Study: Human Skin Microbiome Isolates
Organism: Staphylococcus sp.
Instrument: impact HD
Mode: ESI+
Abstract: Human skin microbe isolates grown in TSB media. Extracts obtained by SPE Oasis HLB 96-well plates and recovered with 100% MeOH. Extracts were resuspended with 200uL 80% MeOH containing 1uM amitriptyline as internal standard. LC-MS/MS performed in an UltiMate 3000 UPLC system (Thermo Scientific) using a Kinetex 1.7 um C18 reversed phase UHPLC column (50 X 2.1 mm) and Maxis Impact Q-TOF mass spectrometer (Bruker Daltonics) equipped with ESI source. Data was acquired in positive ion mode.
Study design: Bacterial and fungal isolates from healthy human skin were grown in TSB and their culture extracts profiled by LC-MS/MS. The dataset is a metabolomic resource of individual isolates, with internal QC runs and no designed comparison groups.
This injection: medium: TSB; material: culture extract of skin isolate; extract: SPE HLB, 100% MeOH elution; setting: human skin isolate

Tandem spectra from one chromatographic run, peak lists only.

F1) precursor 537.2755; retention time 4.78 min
70.036=16%
84.053=7%
120.057=4%
129.078=15%
130.980=4%
136.055=5%
155.064=3%
169.115=12%
181.080=4%
195.095=3%
197.111=4%
217.117=10%
226.140=10%
233.114=3%
245.115=4%
263.126=25%
264.129=5%
326.163=5%
347.685=4%
376.159=4%
389.178=7%
405.156=10%
409.181=4%
423.170=8%
443.171=10%
444.181=4%
461.183=100%
462.187=20%
463.184=10%
479.192=34%
480.195=10%
481.195=4%
497.753=4%
534.334=4%
534.375=5%
535.322=4%

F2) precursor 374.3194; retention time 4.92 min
120.058=6%
130.979=12%
148.991=8%
167.004=4%
223.034=9%
255.219=100%
256.221=19%

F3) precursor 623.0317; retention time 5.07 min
125.969=4%
248.967=3%
269.925=5%
287.937=5%
289.932=6%
290.915=5%
291.928=4%
309.941=4%
311.937=3%
329.948=5%
331.945=13%
333.940=4%
349.956=4%
351.951=9%
353.947=6%
373.957=5%
393.964=24%
395.960=5%
413.971=16%
415.967=15%
455.982=20%
457.979=7%
475.989=24%
477.985=41%
478.984=4%
540.003=100%
541.005=10%
558.014=33%
623.031=79%

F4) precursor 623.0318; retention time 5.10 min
269.924=5%
287.936=5%
289.932=8%
290.916=5%
291.928=5%
329.949=4%
331.945=14%
333.941=4%
351.951=10%
352.936=4%
353.946=5%
373.956=4%
393.964=25%
395.961=5%
411.975=4%
413.972=15%
415.966=15%
455.983=22%
457.979=7%
475.990=25%
477.985=42%
478.987=4%
540.004=100%
541.006=10%
558.014=34%
623.032=89%

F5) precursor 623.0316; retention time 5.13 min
269.925=5%
274.920=4%
287.936=5%
289.933=8%
290.916=5%
309.941=4%
311.938=4%
329.948=4%
331.945=14%
333.940=4%
349.957=4%
351.952=9%
352.937=4%
353.948=5%
373.958=5%
391.967=4%
393.964=23%
395.959=4%
413.970=16%
415.966=13%
455.984=21%
457.978=6%
475.989=25%
477.985=39%
540.004=100%
541.006=10%
558.014=33%
559.017=4%
623.031=83%

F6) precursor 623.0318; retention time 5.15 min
125.969=6%
267.929=4%
269.924=6%
274.921=4%
287.935=5%
289.932=10%
290.916=6%
291.927=5%
309.942=3%
311.938=4%
329.948=5%
331.945=15%
333.940=5%
351.952=10%
352.935=4%
353.947=6%
373.957=5%
391.970=4%
393.964=25%
395.959=5%
411.975=3%
413.971=17%
415.967=15%
455.983=23%
457.979=7%
475.990=25%
477.985=44%
540.004=100%
541.006=10%
558.015=35%
623.031=81%

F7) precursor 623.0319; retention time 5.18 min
125.969=5%
269.925=5%
287.936=5%
289.932=9%
290.915=5%
291.929=5%
309.943=4%
311.938=5%
329.948=4%
331.945=12%
333.942=4%
351.953=10%
353.947=6%
373.958=5%
393.964=27%
395.960=5%
411.974=4%
413.971=17%
415.966=15%
455.983=23%
457.980=7%
475.989=24%
477.985=41%
478.984=4%
540.004=100%
541.007=10%
558.015=35%
623.032=86%

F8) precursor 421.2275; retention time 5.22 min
98.948=13%
112.966=36%
118.979=16%
130.979=100%
131.984=16%
146.961=33%
148.991=89%
167.004=25%
221.038=23%
223.033=16%
266.978=12%
287.935=16%
321.134=50%
331.945=35%
333.934=11%
373.954=12%
391.968=17%
393.965=20%
395.957=19%
419.175=65%
419.269=13%
421.227=36%

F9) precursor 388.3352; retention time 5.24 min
84.052=4%
114.067=11%
125.043=4%
130.978=6%
132.080=69%
133.081=8%
148.992=9%
150.089=5%
283.252=100%
284.256=13%
388.336=16%

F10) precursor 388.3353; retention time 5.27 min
114.068=18%
130.977=8%
132.079=100%
133.081=5%
148.991=11%
150.093=8%
176.988=9%
223.047=5%
225.028=17%
249.104=5%
283.252=97%
284.255=38%
388.336=20%

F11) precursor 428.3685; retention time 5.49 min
83.058=4%
309.268=100%
310.272=17%
311.278=4%
428.370=9%

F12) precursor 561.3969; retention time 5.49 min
95.060=2%
263.127=5%
466.239=2%
561.397=100%

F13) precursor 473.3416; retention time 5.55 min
171.046=4%
251.034=12%
307.097=9%
363.170=5%
473.340=100%

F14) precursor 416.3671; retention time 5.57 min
283.252=26%
284.251=5%
297.268=100%
298.271=25%
299.275=3%
416.363=5%

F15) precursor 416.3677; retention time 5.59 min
283.253=56%
284.255=17%
285.256=5%
297.268=100%
298.270=28%
299.273=8%
416.367=7%

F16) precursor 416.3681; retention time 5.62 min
87.016=3%
130.981=3%
283.251=100%
284.254=29%
297.267=65%
298.270=21%
299.273=6%

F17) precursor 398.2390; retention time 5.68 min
137.073=3%
283.253=4%
396.171=3%
398.237=100%

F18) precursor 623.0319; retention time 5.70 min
269.924=5%
274.920=4%
287.937=4%
289.932=7%
290.916=5%
291.927=5%
309.942=4%
311.937=4%
329.948=4%
331.945=13%
333.940=4%
349.956=4%
351.951=8%
353.948=6%
373.957=5%
393.964=25%
395.959=4%
413.971=14%
415.966=14%
455.983=21%
457.978=7%
475.991=25%
477.985=39%
478.982=4%
540.004=100%
541.007=9%
558.015=31%
619.439=8%
620.441=10%
623.031=87%

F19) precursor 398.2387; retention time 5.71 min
283.258=3%
396.222=5%
398.239=100%

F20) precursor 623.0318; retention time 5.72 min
125.969=5%
269.925=4%
287.937=5%
289.932=8%
290.916=5%
291.928=5%
329.950=5%
331.945=14%
333.941=5%
349.954=3%
351.952=10%
352.935=3%
353.947=5%
373.957=5%
391.968=5%
393.964=27%
395.960=5%
413.972=16%
415.966=13%
455.982=19%
457.978=8%
475.989=22%
477.985=38%
478.983=4%
540.004=100%
541.006=9%
558.015=35%
559.016=4%
619.439=8%
620.442=8%
623.031=81%

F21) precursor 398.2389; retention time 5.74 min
207.085=7%
283.255=9%
398.239=100%

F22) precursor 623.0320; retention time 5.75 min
125.969=4%
245.923=3%
269.925=7%
287.936=4%
289.931=9%
290.917=6%
291.927=5%
311.936=3%
329.948=6%
331.944=15%
333.941=6%
351.952=10%
352.936=4%
353.947=5%
373.956=5%
391.968=4%
393.964=27%
395.960=5%
413.971=16%
415.966=16%
455.982=21%
457.979=8%
475.989=26%
477.986=42%
478.983=4%
540.004=100%
541.007=10%
558.015=33%
620.439=4%
623.031=91%

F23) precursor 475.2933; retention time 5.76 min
147.096=3%
251.034=100%
252.035=15%
307.099=82%
308.102=21%
309.103=3%
363.164=72%
364.167=21%
365.168=4%
419.233=4%

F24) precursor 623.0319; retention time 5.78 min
125.969=4%
269.924=4%
287.936=5%
289.932=7%
290.917=6%
311.939=4%
329.949=4%
331.945=13%
333.940=4%
349.956=4%
351.951=10%
353.948=4%
373.957=5%
391.970=4%
393.965=23%
395.958=5%
413.971=16%
415.968=14%
455.983=21%
457.979=5%
475.990=21%
477.986=37%
478.986=4%
540.004=100%
541.007=10%
558.014=33%
623.031=85%

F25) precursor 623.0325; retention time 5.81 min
125.969=4%
269.926=4%
274.920=4%
287.936=4%
289.931=7%
290.918=5%
291.927=5%
311.938=4%
329.949=4%
331.945=13%
333.940=4%
351.952=10%
352.936=4%
353.949=4%
373.958=4%
393.964=24%
395.957=4%
413.970=15%
415.967=13%
455.983=20%
457.978=6%
475.990=22%
477.986=37%
478.988=4%
540.004=100%
541.004=10%
558.015=31%
623.032=82%

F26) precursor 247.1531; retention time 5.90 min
83.034=6%
98.032=7%
103.032=6%
107.039=5%
120.055=25%
124.064=100%
148.066=23%
153.044=6%
154.054=20%
165.090=6%

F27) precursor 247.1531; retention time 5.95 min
107.035=10%
120.059=17%
124.063=100%
148.066=25%
153.043=7%
154.054=13%
165.094=16%
172.096=5%

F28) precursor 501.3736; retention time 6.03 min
123.058=4%
498.281=6%
499.272=5%
501.371=100%

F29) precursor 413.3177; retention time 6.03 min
109.075=4%
119.061=6%
311.286=15%
312.286=7%
411.187=4%
413.319=100%

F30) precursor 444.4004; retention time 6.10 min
311.284=100%
312.289=25%
325.303=21%
326.310=6%
444.397=14%

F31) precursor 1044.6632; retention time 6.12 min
1044.663=100%

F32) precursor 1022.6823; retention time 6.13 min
86.070=14%
199.164=23%
201.107=11%
227.160=30%
229.104=16%
245.173=14%
326.230=9%
328.178=27%
338.223=28%
342.194=18%
356.236=20%
360.205=12%
395.261=9%
423.253=11%
441.268=46%
442.273=16%
451.314=25%
459.276=11%
469.323=38%
554.357=17%
554.422=10%
564.395=15%
572.365=12%
582.410=24%
583.421=8%
667.435=8%
681.478=17%
685.451=100%
686.456=35%
687.454=9%
697.441=10%
909.589=15%
910.588=8%
994.683=10%
1004.669=9%
1022.682=74%

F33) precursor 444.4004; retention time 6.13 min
311.284=100%
312.289=27%
325.302=14%
326.300=3%
444.400=8%

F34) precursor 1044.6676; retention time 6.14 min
707.430=2%
800.471=1%
1044.664=100%

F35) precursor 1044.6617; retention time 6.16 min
707.430=1%
708.427=1%
801.497=1%
931.582=1%
1044.664=100%

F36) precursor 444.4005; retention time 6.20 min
311.284=100%
312.288=27%
325.298=5%
444.403=11%

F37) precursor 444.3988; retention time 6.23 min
95.059=7%
311.286=100%
312.288=38%
325.302=6%
444.399=11%

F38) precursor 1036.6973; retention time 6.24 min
86.070=15%
199.163=8%
201.106=11%
227.161=29%
229.103=13%
245.172=10%
326.233=12%
328.177=14%
342.195=15%
352.240=25%
360.203=21%
370.253=20%
395.259=9%
441.265=54%
442.266=11%
465.329=21%
483.338=36%
526.352=11%
554.354=17%
572.366=8%
578.417=19%
586.376=9%
596.427=30%
597.429=14%
598.367=8%
667.443=10%
685.452=100%
686.454=42%
687.459=13%
695.501=20%
696.505=8%
712.462=8%
923.611=14%
924.613=8%
1018.681=15%
1036.698=85%

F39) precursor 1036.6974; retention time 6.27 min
86.070=14%
199.165=13%
201.107=10%
227.160=31%
229.103=17%
245.171=13%
326.231=10%
328.179=14%
342.196=17%
352.239=18%
360.206=12%
370.251=22%
423.257=9%
441.266=47%
442.271=10%
459.273=8%
465.330=27%
483.341=36%
484.342=9%
526.357=9%
554.353=14%
572.365=9%
578.419=18%
596.427=31%
667.437=14%
685.450=100%
686.455=40%
687.456=11%
695.496=17%
711.457=11%
810.523=9%
923.612=13%
1008.704=9%
1018.684=12%
1019.691=9%
1036.696=87%

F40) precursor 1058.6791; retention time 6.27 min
707.431=1%
814.491=1%
815.517=1%
945.602=1%
1058.679=100%
